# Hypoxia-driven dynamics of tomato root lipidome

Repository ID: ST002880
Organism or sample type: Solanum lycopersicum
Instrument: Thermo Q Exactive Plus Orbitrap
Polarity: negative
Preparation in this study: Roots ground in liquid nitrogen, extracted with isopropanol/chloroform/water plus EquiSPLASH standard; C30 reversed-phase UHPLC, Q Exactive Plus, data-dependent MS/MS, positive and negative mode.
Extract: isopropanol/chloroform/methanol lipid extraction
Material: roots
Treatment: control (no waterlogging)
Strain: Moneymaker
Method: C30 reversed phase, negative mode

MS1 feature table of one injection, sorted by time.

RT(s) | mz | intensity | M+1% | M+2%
1154 | 127.0388 | 9.6e4 | - | -
1156 | 165.0400 | 8.4e4 | - | -
1158 | 668.5844 | 1.5e5 | 52 | -
1158 | 313.0789 | 1.3e5 | - | -
1158 | 239.0596 | 1.2e5 | - | -
1158 | 736.5720 | 7.5e4 | - | -
1159 | 112.9978 | 9.1e4 | - | -
1161 | 130.9278 | 3.6e5 | - | -
1161 | 115.8792 | 1.5e5 | - | -
1161 | 174.9332 | 6.5e4 | - | -
1162 | 101.9400 | 1.4e5 | - | -
1162 | 144.8668 | 7.5e4 | - | -
1164 | 868.6075 | 1.3e5 | 44 | -
1164 | 115.9249 | 6.6e4 | - | -
1166 | 115.9154 | 1.4e5 | - | -
1167 | 113.0230 | 2.7e5 | - | -
1167 | 872.6390 | 1.0e5 | 40 | -
1167 | 116.9678 | 9.8e4 | - | -
1167 | 158.8922 | 7.2e4 | - | -
1169 | 854.5923 | 4.8e5 | 51 | -
1169 | 115.9153 | 1.8e5 | - | -
1169 | 101.9227 | 1.8e5 | - | -
1169 | 144.9793 | 7.6e4 | - | -
1170 | 130.9278 | 4.1e5 | - | -
1170 | 874.6634 | 2.9e5 | 53 | 20
1170 | 116.9238 | 1.4e5 | - | -
1170 | 335.9124 | 6.0e4 | - | -
1175 | 884.6391 | 4.2e5 | 56 | 16
1177 | 652.5881 | 9.2e4 | - | -
1177 | 438.2094 | 6.8e4 | - | -
1177 | 755.5682 | 6.0e4 | - | -
1178 | 856.6031 | 9.9e4 | 46 | -
1178 | 798.5195 | 8.8e4 | - | -
1178 | 709.5636 | 7.4e4 | - | -
1180 | 113.0234 | 2.8e5 | - | -
1182 | 161.8930 | 9.4e4 | - | -
1183 | 130.9278 | 3.8e5 | - | -
1183 | 158.9813 | 1.6e5 | - | -
1185 | 112.9458 | 2.0e5 | - | -
1185 | 115.8791 | 1.6e5 | - | -
1185 | 158.9087 | 1.3e5 | - | -
1185 | 116.9237 | 1.1e5 | - | -
1185 | 116.8863 | 8.9e4 | - | -
1186 | 115.9158 | 1.3e5 | - | -
1190 | 872.6393 | 4.5e5 | 50 | 18
1190 | 115.9605 | 1.5e5 | - | -
1190 | 159.0406 | 1.1e5 | - | -
1190 | 116.9689 | 8.7e4 | - | -
1190 | 577.4996 | 7.6e4 | - | -
1191 | 113.0231 | 2.8e5 | - | -
1193 | 856.6531 | 1.8e5 | 53 | -
1194 | 100.9246 | 5.4e5 | - | -
1194 | 134.9207 | 2.3e5 | - | -
1196 | 826.5975 | 2.3e5 | 42 | 16
1196 | 112.9976 | 8.0e4 | - | -
1196 | 322.7979 | 7.2e4 | - | -
1196 | 144.9281 | 6.7e4 | - | -
1198 | 248.9605 | 9.1e4 | - | -
1201 | 115.9598 | 1.6e5 | - | -
1201 | 116.9680 | 1.0e5 | - | -
1201 | 142.9795 | 6.2e4 | - | -
1202 | 100.9246 | 5.7e5 | - | -
1202 | 784.5869 | 4.8e5 | 48 | 18
1202 | 998.7224 | 1.8e5 | 78 | -
1202 | 144.9799 | 6.6e4 | - | -
1202 | 210.8482 | 6.4e4 | - | -
1204 | 115.9152 | 1.5e5 | - | -
1204 | 159.0395 | 1.3e5 | - | -
1206 | 332.8268 | 9.5e4 | - | -
1207 | 723.5787 | 2.7e5 | 43 | 10
1207 | 769.5842 | 2.0e5 | 52 | -
1207 | 115.8797 | 1.4e5 | - | -
1207 | 335.8563 | 1.2e5 | - | -
1209 | 130.9278 | 3.8e5 | - | -
1209 | 112.9805 | 2.1e5 | - | -
1210 | 112.9907 | 6.7e4 | - | -
1212 | 644.1811 | 1.7e5 | - | -
1212 | 187.8881 | 1.1e5 | - | -
1212 | 158.9652 | 5.9e4 | - | -
1214 | 158.8922 | 7.0e4 | - | -
1215 | 112.9448 | 2.1e5 | - | -
1215 | 101.9228 | 1.9e5 | - | -
1215 | 330.8572 | 1.8e5 | - | -
1215 | 115.8783 | 1.7e5 | - | -
1215 | 113.0245 | 8.2e4 | - | -
1217 | 218.8776 | 1.5e5 | - | -
1217 | 158.9813 | 1.5e5 | - | -
1217 | 332.8554 | 1.1e5 | - | -
1217 | 212.8491 | 7.8e4 | - | -
1217 | 246.8238 | 5.9e4 | - | -
1218 | 160.9174 | 4.3e5 | - | -
1218 | 131.9145 | 2.9e5 | - | -
1218 | 113.0230 | 2.8e5 | - | -
1218 | 216.8792 | 2.1e5 | - | -
1218 | 114.9886 | 2.0e5 | - | -
1218 | 210.9160 | 1.7e5 | - | -
1218 | 860.6391 | 6.8e4 | - | -
1220 | 112.9463 | 1.5e5 | - | -
1220 | 856.6531 | 9.3e4 | 53 | -
1220 | 100.9447 | 8.6e4 | - | -
1221 | 159.8929 | 1.3e5 | - | -
1221 | 158.8921 | 7.3e4 | - | -
1223 | 712.6109 | 1.4e5 | 55 | -
1223 | 826.5883 | 1.0e5 | 72 | -
1223 | 112.9977 | 6.9e4 | - | -
1225 | 780.5980 | 9.4e4 | 55 | -
1226 | 112.9810 | 2.1e5 | - | -
1226 | 856.6080 | 1.5e5 | - | -
1226 | 115.9160 | 1.5e5 | - | -
1226 | 116.9238 | 1.2e5 | - | -
1229 | 484.1988 | 7.4e4 | - | -
1231 | 117.9178 | 6.5e5 | - | -
1231 | 100.9246 | 5.6e5 | - | -
1231 | 158.9680 | 1.6e5 | - | -
1231 | 583.1368 | 1.6e5 | - | -
1231 | 115.9154 | 1.6e5 | - | -
1231 | 782.5254 | 1.6e5 | 60 | -
1231 | 483.1961 | 1.4e5 | - | -
1231 | 144.9163 | 8.0e4 | - | -
1231 | 961.7096 | 7.4e4 | - | -
1231 | 960.7077 | 7.1e4 | - | -
1231 | 672.5706 | 6.2e4 | - | -
1233 | 115.8793 | 1.6e5 | - | -
1233 | 158.9101 | 1.4e5 | - | -
1233 | 543.4786 | 1.3e5 | 46 | -
1233 | 842.6723 | 1.3e5 | - | -
1233 | 116.8866 | 1.0e5 | - | -
1233 | 636.5929 | 7.3e4 | - | -
1233 | 794.5836 | 7.0e4 | - | -
1234 | 101.9228 | 1.8e5 | - | -
1234 | 144.9587 | 1.1e5 | - | -
1234 | 629.1273 | 9.5e4 | - | -
1234 | 127.0389 | 8.8e4 | - | -
1234 | 119.9334 | 7.7e4 | - | -
1234 | 158.8922 | 6.3e4 | - | -
1236 | 113.0240 | 1.9e5 | - | -
1236 | 158.9814 | 1.7e5 | - | -
1236 | 144.9793 | 7.4e4 | - | -
1236 | 161.9176 | 6.1e4 | - | -
1237 | 868.6081 | 4.7e5 | 55 | -
1237 | 130.9278 | 3.9e5 | - | -
1239 | 956.6667 | 8.7e4 | 45 | -
1239 | 814.5884 | 7.4e4 | 55 | -
1239 | 700.6107 | 7.2e4 | - | -
1241 | 879.6360 | 1.6e5 | 61 | 22
1241 | 313.0788 | 1.2e5 | - | -
1242 | 165.0400 | 1.6e5 | - | -
1242 | 239.0596 | 1.2e5 | - | -
1242 | 223.0280 | 7.8e4 | - | -
1244 | 117.9237 | 1.8e5 | - | -
1244 | 115.9247 | 9.1e4 | - | -
1244 | 111.0075 | 6.0e4 | - | -
1245 | 870.6236 | 4.3e5 | 53 | 20
1245 | 898.6553 | 1.5e5 | 66 | 25
1245 | 763.6105 | 9.3e4 | 63 | -
1245 | 144.9164 | 6.9e4 | - | -
1245 | 809.6146 | 6.3e4 | 65 | -
1247 | 113.0231 | 3.2e5 | - | -
1247 | 159.0398 | 1.5e5 | - | -
1247 | 853.6205 | 9.3e4 | 68 | -
1247 | 158.8922 | 8.2e4 | - | -
1249 | 712.6105 | 2.7e5 | 48 | 21
1249 | 826.5881 | 2.1e5 | 58 | 25
1250 | 100.9246 | 4.7e5 | - | -
1250 | 780.5978 | 2.0e5 | 49 | -
1250 | 115.9152 | 1.5e5 | - | -
1252 | 189.8883 | 6.8e4 | - | -
1255 | 772.5868 | 7.0e4 | 53 | -
1257 | 810.6008 | 1.4e5 | 53 | -
1257 | 158.8922 | 7.7e4 | - | -
1257 | 332.8268 | 6.7e4 | - | -
1258 | 551.1991 | 2.0e5 | 32 | -
1260 | 112.9803 | 2.2e5 | - | -
1260 | 112.9461 | 2.1e5 | - | -
1260 | 763.6096 | 8.9e4 | - | -
1261 | 840.6126 | 1.0e5 | 67 | -
1263 | 146.9224 | 3.1e5 | - | -
1263 | 248.9605 | 1.0e5 | - | -
1263 | 299.9194 | 7.4e4 | - | -
1265 | 407.1688 | 1.2e5 | - | -
1266 | 113.0232 | 2.9e5 | - | -
1266 | 527.4473 | 2.3e5 | 42 | -
1268 | 100.9245 | 4.8e5 | - | -
1268 | 118.9315 | 1.5e5 | - | -
1268 | 867.6362 | 1.3e5 | 59 | -
1269 | 872.6838 | 4.0e5 | 54 | 17
1269 | 116.9237 | 1.1e5 | - | -
1271 | 199.8505 | 2.4e5 | - | -
1271 | 118.9352 | 2.2e5 | - | -
1271 | 201.8585 | 1.7e5 | - | -
1271 | 334.8550 | 1.5e5 | - | -
1271 | 157.9000 | 1.4e5 | - | -
1271 | 333.8561 | 1.4e5 | - | -
1271 | 115.8799 | 1.2e5 | - | -
1271 | 127.0389 | 1.1e5 | - | -
1271 | 274.8960 | 1.0e5 | - | -
1271 | 158.9111 | 9.2e4 | - | -
1271 | 629.1271 | 8.9e4 | 50 | -
1271 | 212.8491 | 8.5e4 | - | -
1271 | 144.9793 | 8.1e4 | - | -
1271 | 338.8579 | 8.0e4 | - | -
1271 | 332.8554 | 6.9e4 | - | -
1271 | 242.9058 | 6.7e4 | - | -
1273 | 259.9008 | 3.2e5 | - | -
1273 | 221.8784 | 1.6e5 | - | -
1273 | 256.9064 | 1.5e5 | - | -
1273 | 798.6025 | 1.2e5 | 56 | -
1273 | 135.8937 | 1.1e5 | - | -
1273 | 335.8562 | 9.3e4 | - | -
1273 | 115.9406 | 8.6e4 | - | -
1273 | 257.9085 | 8.1e4 | - | -
1273 | 100.9447 | 7.0e4 | - | -
1274 | 637.5896 | 1.2e5 | - | -
1274 | 260.8992 | 9.7e4 | - | -
1274 | 144.9280 | 7.2e4 | - | -
1276 | 902.6946 | 5.0e5 | 64 | 20
1276 | 112.9449 | 2.2e5 | - | -
1276 | 115.8784 | 1.5e5 | - | -
1276 | 158.9086 | 1.3e5 | - | -
1276 | 116.8857 | 9.3e4 | - | -
1276 | 144.8650 | 8.0e4 | - | -
1277 | 130.9278 | 3.4e5 | - | -
1277 | 696.6154 | 2.8e5 | 54 | -
1277 | 764.6030 | 1.2e5 | 49 | -
1277 | 679.5669 | 7.3e4 | 65 | -
1279 | 824.6177 | 9.3e4 | 53 | -
1281 | 112.9876 | 2.0e5 | - | -
1281 | 117.9237 | 1.8e5 | - | -
1281 | 336.8558 | 1.7e5 | - | -
1281 | 115.9237 | 1.5e5 | - | -
1281 | 116.9307 | 9.4e4 | - | -
1281 | 158.8917 | 6.1e4 | - | -
1282 | 113.0231 | 3.0e5 | - | -
1282 | 116.9680 | 9.7e4 | - | -
1282 | 112.9978 | 8.7e4 | - | -
1282 | 202.9392 | 7.2e4 | - | -
1284 | 437.2060 | 2.7e5 | 23 | -
1284 | 112.9805 | 2.2e5 | - | -
1284 | 101.9227 | 1.6e5 | - | -
1284 | 974.7227 | 1.5e5 | 55 | -
1284 | 330.8571 | 1.1e5 | - | -
1284 | 206.8828 | 8.3e4 | - | -
1284 | 198.8638 | 7.5e4 | - | -
1284 | 144.9779 | 6.3e4 | - | -
1284 | 142.9795 | 6.3e4 | - | -
1285 | 117.9178 | 6.4e5 | - | -
1285 | 134.9206 | 2.0e5 | - | -
1285 | 115.9151 | 1.4e5 | - | -
1285 | 239.1289 | 8.1e4 | - | -
1285 | 144.9283 | 7.5e4 | - | -
1285 | 144.9160 | 7.4e4 | - | -
1285 | 193.9307 | 7.2e4 | - | -
1287 | 136.8905 | 2.7e5 | - | -
1287 | 984.6457 | 1.6e5 | 75 | 45
1287 | 158.9814 | 1.5e5 | - | -
1287 | 116.8871 | 7.6e4 | - | -
1287 | 821.6301 | 7.4e4 | - | -
1287 | 150.8885 | 6.4e4 | - | -
1289 | 938.6558 | 8.9e4 | 51 | -
1289 | 824.6609 | 6.9e4 | - | -
1290 | 112.9461 | 1.8e5 | - | -
1292 | 752.6035 | 1.2e5 | 46 | -
1293 | 684.6154 | 3.6e5 | 42 | 13
1293 | 371.2241 | 1.3e5 | - | -
1293 | 947.5316 | 8.7e4 | 71 | 41
1298 | 896.6389 | 8.0e4 | 63 | -
1300 | 158.9678 | 1.4e5 | - | -
1300 | 158.9689 | 1.2e5 | - | -
1301 | 133.9224 | 6.5e5 | - | -
1301 | 257.9086 | 8.0e4 | - | -
1303 | 810.5930 | 6.5e5 | 53 | 18
1303 | 112.9459 | 2.1e5 | - | -
1303 | 103.0387 | 1.9e5 | - | -
1303 | 330.8572 | 1.0e5 | - | -
1304 | 100.9246 | 4.6e5 | - | -
1304 | 259.9009 | 2.9e5 | - | -
1304 | 303.8987 | 1.6e5 | - | -
1304 | 256.9064 | 1.6e5 | - | -
1304 | 900.6707 | 1.5e5 | 52 | -
1304 | 334.8549 | 1.4e5 | - | -
1304 | 160.9901 | 1.3e5 | - | -
1304 | 135.8937 | 1.0e5 | - | -
1304 | 198.8638 | 8.3e4 | - | -
1304 | 796.5400 | 7.9e4 | - | -
1306 | 112.9801 | 2.4e5 | - | -
1306 | 332.8554 | 7.6e4 | - | -
1308 | 226.9782 | 5.8e5 | 5 | -
1308 | 336.8559 | 2.3e5 | - | -
1308 | 117.9237 | 1.9e5 | - | -
1308 | 902.6953 | 1.8e5 | 50 | -
1308 | 201.8585 | 1.6e5 | - | -
1308 | 333.8561 | 1.4e5 | - | -
1308 | 335.8563 | 1.0e5 | - | -
1308 | 274.8960 | 1.0e5 | - | -
1308 | 116.9238 | 9.9e4 | - | -
1308 | 260.8993 | 7.7e4 | - | -
1308 | 338.8577 | 7.2e4 | - | -
1308 | 242.9057 | 6.8e4 | - | -
1309 | 114.9328 | 6.2e5 | - | -
1309 | 130.9278 | 3.2e5 | - | -
1309 | 199.8505 | 2.1e5 | - | -
1309 | 158.9811 | 1.3e5 | - | -
1309 | 119.9231 | 1.2e5 | - | -
1309 | 115.9236 | 1.2e5 | - | -
1309 | 188.8871 | 1.2e5 | - | -
1309 | 112.9976 | 1.0e5 | - | -
1311 | 884.6393 | 3.2e5 | 46 | 18
1312 | 912.6707 | 4.2e5 | 54 | 19
1314 | 115.8793 | 1.4e5 | - | -
1314 | 158.9103 | 1.1e5 | - | -
1316 | 224.8800 | 1.5e5 | - | -
1317 | 158.9815 | 1.2e5 | - | -
1317 | 223.0280 | 8.8e4 | - | -
1319 | 840.6033 | 6.3e5 | 56 | 20
1319 | 113.0236 | 2.4e5 | - | -
1319 | 115.9605 | 1.2e5 | - | -
1319 | 159.0408 | 1.1e5 | - | -
1319 | 313.0789 | 1.1e5 | - | -
1319 | 116.8870 | 7.3e4 | - | -
1320 | 794.6136 | 4.7e5 | 53 | 15
1320 | 239.0596 | 1.8e5 | - | -
1320 | 680.6182 | 1.6e5 | 39 | -
1320 | 165.0400 | 1.2e5 | - | -
1322 | 158.8923 | 7.1e4 | - | -
1325 | 854.6288 | 1.5e5 | - | -
1327 | 155.0704 | 6.0e4 | - | -
1328 | 112.9807 | 2.2e5 | - | -
1332 | 881.6517 | 5.9e5 | 60 | 18
1332 | 146.9224 | 3.3e5 | - | -
1332 | 884.6851 | 2.2e5 | 57 | -
1332 | 843.6361 | 1.5e5 | 40 | -
1336 | 855.6360 | 2.4e5 | 50 | 17
1336 | 158.9823 | 1.1e5 | - | -
1336 | 127.0389 | 1.1e5 | - | -
1336 | 673.6149 | 8.1e4 | - | -
1338 | 698.6307 | 1.2e5 | - | -
1338 | 699.6344 | 9.0e4 | - | -
1338 | 751.6098 | 8.5e4 | 72 | -
1338 | 817.6211 | 7.6e4 | - | -
1338 | 797.6161 | 6.8e4 | - | -
1340 | 114.9327 | 5.9e5 | - | -
1340 | 100.9246 | 4.8e5 | - | -
1340 | 415.2242 | 2.3e5 | 26 | -
1340 | 158.9681 | 1.4e5 | - | -
1340 | 158.9690 | 1.3e5 | - | -
1340 | 766.6201 | 6.7e4 | - | -
1340 | 338.8578 | 6.7e4 | - | -
1341 | 113.0228 | 3.0e5 | - | -
1341 | 201.8585 | 1.4e5 | - | -
1341 | 303.8987 | 1.3e5 | 21 | -
1341 | 333.8562 | 1.2e5 | - | -
1341 | 330.8572 | 1.1e5 | - | -
1341 | 483.1960 | 9.2e4 | - | -
1341 | 160.9345 | 8.6e4 | - | -
1341 | 112.9467 | 8.4e4 | - | -
1341 | 144.9163 | 6.6e4 | - | -
1343 | 200.8583 | 4.5e5 | - | -
1343 | 334.8550 | 1.2e5 | - | -
1343 | 115.9152 | 1.2e5 | - | -
1343 | 256.9064 | 9.7e4 | - | -
1344 | 112.9803 | 2.2e5 | - | -
1344 | 199.8505 | 1.5e5 | - | -
1344 | 583.1366 | 9.9e4 | - | -
1344 | 164.8946 | 9.3e4 | - | -
1344 | 290.8659 | 7.9e4 | - | -
1346 | 114.9328 | 5.6e5 | - | -
1346 | 597.1891 | 3.1e5 | 52 | 12
1346 | 644.1810 | 1.9e5 | 31 | -
1346 | 336.8559 | 1.7e5 | - | -
1346 | 112.9896 | 1.1e5 | - | -
1346 | 127.0388 | 1.1e5 | - | -
1346 | 778.6189 | 9.5e4 | - | -
1347 | 551.1992 | 2.0e5 | 31 | -
1347 | 710.6317 | 1.6e5 | 57 | -
1349 | 571.5099 | 4.9e5 | 43 | -
1349 | 100.9246 | 4.4e5 | - | -
1349 | 335.8562 | 1.1e5 | - | -
1349 | 116.9238 | 9.0e4 | - | -
1349 | 260.8994 | 6.2e4 | - | -
1351 | 119.9230 | 1.0e5 | - | -
1351 | 808.6294 | 7.6e4 | 55 | -
1351 | 883.6529 | 6.8e4 | - | -
1351 | 294.9505 | 6.6e4 | - | -
1354 | 888.6710 | 9.7e4 | 69 | -
1357 | 843.6362 | 4.7e5 | 51 | 15
1357 | 976.7382 | 2.0e5 | 64 | 24
1360 | 961.5477 | 6.9e4 | 48 | -
1362 | 113.9249 | 6.1e5 | - | -
1362 | 146.9223 | 3.7e5 | - | -
1362 | 740.6418 | 2.0e5 | 47 | 15
1362 | 698.6309 | 1.0e5 | 41 | -
1364 | 854.6193 | 1.2e5 | 60 | 25
1365 | 182.9879 | 1.4e5 | - | -
1367 | 811.6314 | 2.3e5 | - | -
1367 | 916.7103 | 2.3e5 | 64 | -
1367 | 201.8585 | 1.1e5 | - | -
1367 | 212.8490 | 7.1e4 | - | -
1368 | 101.9324 | 6.5e5 | - | -
1368 | 133.9224 | 6.2e5 | - | -
1368 | 130.9278 | 3.5e5 | - | -
